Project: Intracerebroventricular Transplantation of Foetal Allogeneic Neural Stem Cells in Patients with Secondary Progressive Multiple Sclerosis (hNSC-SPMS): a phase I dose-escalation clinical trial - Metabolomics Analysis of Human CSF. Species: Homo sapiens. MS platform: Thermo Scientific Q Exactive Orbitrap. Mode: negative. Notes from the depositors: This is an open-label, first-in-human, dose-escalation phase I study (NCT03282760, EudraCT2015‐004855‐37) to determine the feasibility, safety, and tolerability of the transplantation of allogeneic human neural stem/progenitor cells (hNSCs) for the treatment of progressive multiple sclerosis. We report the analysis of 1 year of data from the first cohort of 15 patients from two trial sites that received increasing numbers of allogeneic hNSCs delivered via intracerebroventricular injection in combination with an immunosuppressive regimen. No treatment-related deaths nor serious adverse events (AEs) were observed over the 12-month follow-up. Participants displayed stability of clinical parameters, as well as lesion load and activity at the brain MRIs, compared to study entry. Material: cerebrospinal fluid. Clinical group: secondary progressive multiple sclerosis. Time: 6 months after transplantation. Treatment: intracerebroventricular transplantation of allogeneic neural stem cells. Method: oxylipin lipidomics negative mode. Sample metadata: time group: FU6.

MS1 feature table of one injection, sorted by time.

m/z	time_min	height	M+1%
313.1748	4.43	1.1e5	-
446.0853	4.43	7.3e4	-
277.1843	4.43	7.3e4	-
241.1807	4.43	6.9e4	-
166.0863	4.43	5.5e4	-
141.0658	4.43	4.3e4	-
171.0190	4.43	3.7e4	-
127.0864	4.43	2.8e4	-
497.0924	4.44	7.5e4	-
377.0392	4.44	6.0e4	-
369.1270	4.44	5.7e4	-
411.1577	4.44	4.6e4	-
134.0461	4.44	3.8e4	-
499.0901	4.44	3.7e4	-
125.0708	4.44	3.0e4	-
114.9328	4.44	2.5e4	-
645.0660	4.44	2.8e5	56
297.2435	4.44	2.4e5	20
635.0373	4.44	1.6e5	58
523.0618	4.44	1.1e5	48
499.0721	4.44	5.7e4	-
199.1335	4.44	5.0e4	-
689.0916	4.44	4.4e4	-
249.9779	4.44	4.3e4	-
183.0109	4.44	3.9e4	-
414.3225	4.44	3.5e4	-
507.0486	4.44	3.0e4	-
377.0208	4.45	9.0e4	-
639.0332	4.45	2.8e4	-
154.0863	4.45	4.9e4	-
244.9972	4.46	8.6e4	-
227.1649	4.46	4.9e4	-
153.1023	4.46	3.2e4	-
112.0391	4.46	3.0e4	-
434.1296	4.46	2.4e5	-
488.1080	4.46	1.4e5	-
634.0150	4.46	9.4e4	-
390.2638	4.46	9.3e4	-
145.0495	4.46	7.9e4	-
102.9554	4.46	7.4e4	-
458.0503	4.46	6.6e4	-
434.0106	4.46	4.7e4	-
302.0052	4.46	4.6e4	-
347.0115	4.47	3.0e5	-
452.0723	4.47	2.8e5	25
208.9751	4.47	2.3e5	-
761.1508	4.47	2.2e5	58
689.1109	4.47	2.0e5	-
274.9717	4.47	1.9e5	-
301.0055	4.47	1.7e5	-
690.1109	4.47	1.5e5	-
306.9613	4.47	1.3e5	-
491.0897	4.47	1.1e5	-
283.9947	4.47	1.1e5	-
667.0477	4.47	1.1e5	-
641.1070	4.47	1.1e5	-
487.0538	4.47	9.8e4	-
284.9917	4.47	8.2e4	-
287.0444	4.47	8.0e4	-
473.0296	4.47	7.8e4	-
507.1035	4.47	7.5e4	-
530.0039	4.47	7.5e4	-
154.9463	4.47	7.4e4	-
388.8658	4.47	6.9e4	-
102.7794	4.47	5.3e4	-
128.9583	4.47	5.0e4	-
488.0044	4.47	4.9e4	-
233.9239	4.47	4.9e4	-
142.9951	4.47	3.7e4	-
253.2172	4.47	3.6e4	-
453.0372	4.47	3.5e5	21
436.0325	4.47	3.5e5	-
477.0929	4.47	3.1e5	34
397.2256	4.47	3.0e5	16
539.0941	4.47	2.6e5	39
465.0923	4.47	2.6e5	26
350.9704	4.47	2.4e5	31
434.1434	4.47	1.9e5	-
465.0554	4.47	1.9e5	-
305.9638	4.47	1.7e5	-
441.2512	4.47	1.7e5	-
180.9723	4.47	1.6e5	-
389.2806	4.47	1.5e5	-
457.0512	4.47	1.3e5	-
691.1084	4.47	1.2e5	-
717.1059	4.47	1.2e5	65
266.9629	4.47	9.2e4	-
485.2782	4.47	8.2e4	-
302.9852	4.47	8.0e4	-
483.1031	4.47	7.8e4	-
519.1402	4.47	7.3e4	-
443.0124	4.47	7.2e4	-
474.0943	4.47	5.9e4	-
491.1071	4.47	5.4e4	-
558.9893	4.47	4.9e4	-
471.9988	4.47	4.6e4	-
323.2201	4.47	4.4e4	-
104.9525	4.47	4.4e4	-
701.2527	4.48	2.6e5	67
421.2276	4.48	2.6e5	28
226.9864	4.48	2.2e5	-
503.0691	4.48	2.1e5	35
507.1392	4.48	1.4e5	-
527.0197	4.48	1.4e5	37
433.0131	4.48	1.2e5	-
583.4327	4.48	1.1e5	-
417.0707	4.48	1.1e5	-
501.0514	4.48	1.0e5	-
525.0391	4.48	9.5e4	-
503.0491	4.48	8.4e4	-
615.3545	4.48	8.1e4	-
469.0438	4.48	7.2e4	-
569.0668	4.48	6.6e4	-
302.0230	4.48	6.0e4	-
482.9702	4.48	5.6e4	-
162.0188	4.48	3.6e4	-
224.0316	4.48	1.7e5	-
363.0423	4.48	1.2e5	-
483.0593	4.48	8.7e4	-
489.0013	4.48	6.9e4	-
170.9433	4.48	3.3e4	-
582.1411	4.49	7.4e4	-
482.3258	4.49	5.9e4	-
360.9723	4.49	4.6e4	-
173.1174	4.49	4.1e4	-
523.0616	4.50	1.7e5	42
156.9801	4.50	3.8e4	-
431.1238	4.50	3.4e4	-
135.0552	4.50	2.2e4	-
451.0231	4.50	8.7e4	40
139.0059	4.50	8.0e4	-
127.0389	4.50	3.3e4	-
298.1567	4.50	3.2e4	-
154.9952	4.50	3.2e4	-
613.3379	4.50	3.1e4	-
242.9433	4.50	2.4e4	-
409.2726	4.51	8.8e4	-
291.2003	4.51	8.7e4	20
416.3373	4.51	6.2e4	-
313.2385	4.51	5.8e4	-
137.0709	4.51	5.5e4	-
255.1965	4.51	5.3e4	-
729.4797	4.51	4.9e4	-
145.0859	4.51	3.3e4	-
125.0344	4.51	3.2e4	-
133.0396	4.51	3.1e4	-
389.2538	4.51	2.8e4	-
285.2072	4.51	2.8e4	-
480.9732	4.51	2.6e4	-
437.1891	4.51	2.6e4	-
124.0392	4.51	2.4e4	-
223.3756	4.51	2.3e4	-
447.0643	4.51	3.0e5	35
423.0450	4.51	4.5e4	-
289.9370	4.51	4.3e4	-
313.0430	4.51	4.1e4	-
619.2889	4.51	3.6e4	-
538.3147	4.51	3.5e4	-
157.0973	4.51	2.9e4	-
215.1285	4.51	2.6e4	-
127.0865	4.51	2.3e4	-
225.0072	4.52	2.3e5	-
463.0776	4.52	5.7e4	42
493.0707	4.52	4.9e4	-
479.0181	4.52	2.7e4	-
411.0194	4.52	6.3e4	-
410.0213	4.52	2.8e4	-
414.3222	4.53	5.9e4	-
588.3307	4.53	4.4e4	-
656.1605	4.53	3.9e4	-
227.0042	4.53	3.0e4	-
134.0461	4.53	2.5e4	-
439.1530	4.53	2.3e4	-
345.1322	4.54	5.5e4	-
327.0943	4.54	2.8e4	-
267.1967	4.54	2.2e4	-
789.4223	4.55	2.6e4	-
341.2697	4.56	5.3e4	19
612.3311	4.56	5.2e4	-
385.2601	4.56	2.4e4	-
149.0710	4.56	4.2e4	-
485.0202	4.56	4.2e4	-
281.2486	4.56	2.9e4	-
229.1806	4.56	2.1e4	-
518.3699	4.57	1.8e5	30
564.3310	4.57	6.1e4	30
158.8922	4.57	2.7e4	-
161.8931	4.57	2.6e4	-
487.0174	4.57	2.2e4	-
407.2571	4.58	1.8e5	22
179.0557	4.58	2.9e4	-
405.0350	4.58	2.3e4	-
409.2729	4.58	1.1e5	30
165.2615	4.58	4.8e4	-
149.1986	4.58	2.5e4	-
524.0623	4.59	2.9e4	55
373.1632	4.59	2.8e4	-
298.2469	4.59	2.7e4	-
305.1760	4.60	1.9e5	21
146.9224	4.60	3.5e4	-
